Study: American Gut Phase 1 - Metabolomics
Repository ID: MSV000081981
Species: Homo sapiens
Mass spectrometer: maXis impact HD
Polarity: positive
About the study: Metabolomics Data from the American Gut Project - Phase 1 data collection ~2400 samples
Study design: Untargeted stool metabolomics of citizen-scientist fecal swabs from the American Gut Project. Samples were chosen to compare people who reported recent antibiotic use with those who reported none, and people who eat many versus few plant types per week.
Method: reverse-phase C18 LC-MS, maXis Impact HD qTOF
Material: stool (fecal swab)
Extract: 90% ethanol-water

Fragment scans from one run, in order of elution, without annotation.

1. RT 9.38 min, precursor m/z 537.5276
above 33% of base peak: 282.277 537.529
8-33%: 119.038 209.009 254.244 299.307 464.711
below 8%: 81.072 117.089 125.128 145.083 199.152 281.295 284.302 296.331 299.058 300.309 357.062 397.210 471.765 493.354 534.317

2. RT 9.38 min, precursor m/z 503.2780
above 33% of base peak: 503.285
8-33%: 457.284 474.379 501.385
below 8%: 135.118 175.003 192.176 199.073 261.266 367.218 399.251 415.187 429.716 500.345 500.481 500.888 501.314

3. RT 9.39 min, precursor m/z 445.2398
above 33% of base peak: 443.337 445.241
8-33%: 175.120 209.044 443.303
below 8%: 87.041 149.026 231.177 256.968 262.076 291.156 293.135 300.066 400.241 429.077 429.363 443.498

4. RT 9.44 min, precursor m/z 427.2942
above 33% of base peak: 81.068 90.967 95.083 107.968 116.034 128.077 136.119 143.959 146.076 149.095 165.049 171.058 179.174 181.946 191.104 267.261 293.210 315.812 345.245 379.296 380.312 425.317

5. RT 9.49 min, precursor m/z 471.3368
above 33% of base peak: 101.002 132.102 137.007 137.055 233.170 236.018 249.120 265.044 299.218 300.969 311.163 391.293 423.341 425.708 468.462 468.531 469.336 469.456

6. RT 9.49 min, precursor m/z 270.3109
above 33% of base peak: 270.314
8-33%: 156.109
below 8%: 184.878

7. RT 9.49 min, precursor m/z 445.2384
above 33% of base peak: 445.238
8-33%: 80.949 399.238 400.243 443.331
below 8%: 76.019 163.145 189.119 203.125 265.157 303.153 357.187 359.021 361.042 430.180 442.816

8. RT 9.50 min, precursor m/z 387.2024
above 33% of base peak: 387.200
8-33%: 341.195 385.253 385.293
below 8%: 80.943 100.119 237.184 239.887 315.145 351.193 358.661 360.948 371.216

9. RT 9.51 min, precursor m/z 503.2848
above 33% of base peak: 503.283
8-33%: 358.200 457.264 501.336 501.400
below 8%: 107.078 117.085 147.116 162.910 204.086 206.904 266.993 333.076 335.106 356.050 362.970 371.237 412.185 443.350 455.916 500.368 501.292

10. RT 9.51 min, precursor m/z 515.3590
above 33% of base peak: 515.355
8-33%: 84.040 116.994 141.160 181.948 190.902 231.213 256.274 322.358 400.294 512.508 513.339
below 8%: 191.900 256.207 283.183 290.829 396.815 494.506 497.478 512.472 513.277 513.304

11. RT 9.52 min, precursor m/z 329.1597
above 33% of base peak: 79.053 85.065 101.035 127.106 158.963 164.870 218.122 225.080 245.878 252.236 264.889 265.233 271.019 272.135 282.284 295.093 327.254

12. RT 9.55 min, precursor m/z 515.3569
above 33% of base peak: 515.354
8-33%: 513.500
below 8%: 98.983 135.080 190.900 199.164 200.124 215.189 232.226 256.260 270.278 273.162 288.833 294.935 309.848 345.150 353.217 377.190 506.347 512.495 513.356 513.388

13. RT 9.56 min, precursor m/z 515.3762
above 33% of base peak: 84.044 119.085 141.163 190.904 256.267 257.267 345.025 369.228 441.822 469.305 470.347 471.288 473.304 494.501 506.282 512.504 513.185 513.361 513.405
8-33%: 90.974 320.159 427.266

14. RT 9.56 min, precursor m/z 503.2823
above 33% of base peak: 503.278
8-33%: 376.431 399.232 457.271 484.206 501.294 501.333
below 8%: 111.001 117.089 149.131 183.053 191.898 198.012 231.157 247.238 275.277 284.815 373.203 436.979 444.084 483.293 500.514

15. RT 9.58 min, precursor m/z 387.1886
above 33% of base peak: 385.261 385.291
8-33%: 81.067 137.124 159.079 199.174 239.242 252.884 341.198 341.271 342.195 361.253 384.279
below 8%: 80.942

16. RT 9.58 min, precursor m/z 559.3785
above 33% of base peak: 559.380
8-33%: 80.946 87.044 225.155 556.339 557.369
below 8%: 94.070 117.088 146.082 167.107 184.983 224.204 236.897 299.050 394.279 399.238 415.236 425.729 515.312 515.344 516.320 556.437

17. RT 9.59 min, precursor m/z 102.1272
above 33% of base peak: 102.126
8-33%: 102.087
below 8%: 101.069

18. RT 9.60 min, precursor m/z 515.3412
above 33% of base peak: 83.061 91.075 131.098 133.084 144.983 147.064 155.076 170.132 181.952 191.104 197.010 207.933 274.274 290.841 333.163 349.198 497.164 497.398 512.466 512.517 513.366 513.491

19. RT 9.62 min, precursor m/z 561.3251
above 33% of base peak: 310.311 559.386 561.320
8-33%: 124.085 163.148 281.292 282.280 437.208 457.273 515.322 559.308 559.512
below 8%: 84.043 118.091 158.961 182.062 212.185 226.955 267.271 309.328 518.335 543.031

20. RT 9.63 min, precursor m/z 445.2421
above 33% of base peak: 443.333 445.237
8-33%: 399.218
below 8%: 107.088 126.053 149.045 205.196 253.087 256.258 292.294 295.191 341.200 343.205 343.325 366.248 381.812 424.108 427.749 442.199

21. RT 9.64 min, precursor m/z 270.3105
above 33% of base peak: 127.046 156.007 226.218 243.253 254.211 255.156 258.096

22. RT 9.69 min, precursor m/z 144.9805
above 33% of base peak: 121.965 144.981
8-33%: 131.961
below 8%: 132.960

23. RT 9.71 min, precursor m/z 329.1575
above 33% of base peak: 329.157
8-33%: 149.134 165.110
below 8%: 167.075 191.036 283.145 285.183 286.901 311.315 327.149 327.211

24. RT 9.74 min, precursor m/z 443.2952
above 33% of base peak: 399.243 443.293
8-33%: 107.963 206.264 250.176 261.122 268.978 272.103 272.979 312.024 341.200 353.233 371.181 381.947 439.498 441.169 441.275 441.319 441.419

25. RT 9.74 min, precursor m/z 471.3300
above 33% of base peak: 129.051 201.156 239.153 242.282 290.832 373.183 390.773 393.206 403.282 419.236 423.320 423.354 425.316 427.268 457.303 468.408 468.567 469.148 469.210 469.348 469.391 469.543

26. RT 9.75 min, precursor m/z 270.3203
above 33% of base peak: 85.099 87.076 102.092 201.054 227.259 230.153

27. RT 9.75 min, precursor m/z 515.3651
above 33% of base peak: 515.360
8-33%: 118.121 181.946 283.260
below 8%: 168.916 178.874 190.898 217.104 228.232 261.070 267.171 311.283 344.987 390.750 409.213 426.801 469.315 470.307 472.496 512.514 513.348 513.431

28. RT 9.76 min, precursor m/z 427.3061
above 33% of base peak: 113.020 119.082 123.116 129.967 140.067 178.981 193.033 256.224 270.091 301.146 307.198 311.289 355.319 381.047 395.205 410.965 421.830 425.279 425.335

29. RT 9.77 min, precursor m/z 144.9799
above 33% of base peak: 121.965
8-33%: 131.962 144.980
below 8%: 104.040 121.898 123.969

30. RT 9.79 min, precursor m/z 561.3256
above 33% of base peak: 559.378 561.326
8-33%: 310.312 559.523
below 8%: 90.976 107.071 111.988 168.068 266.078 282.278 285.077 299.303 327.220 399.246 457.280 470.417 475.268 513.392 515.310 516.318 544.472 559.739
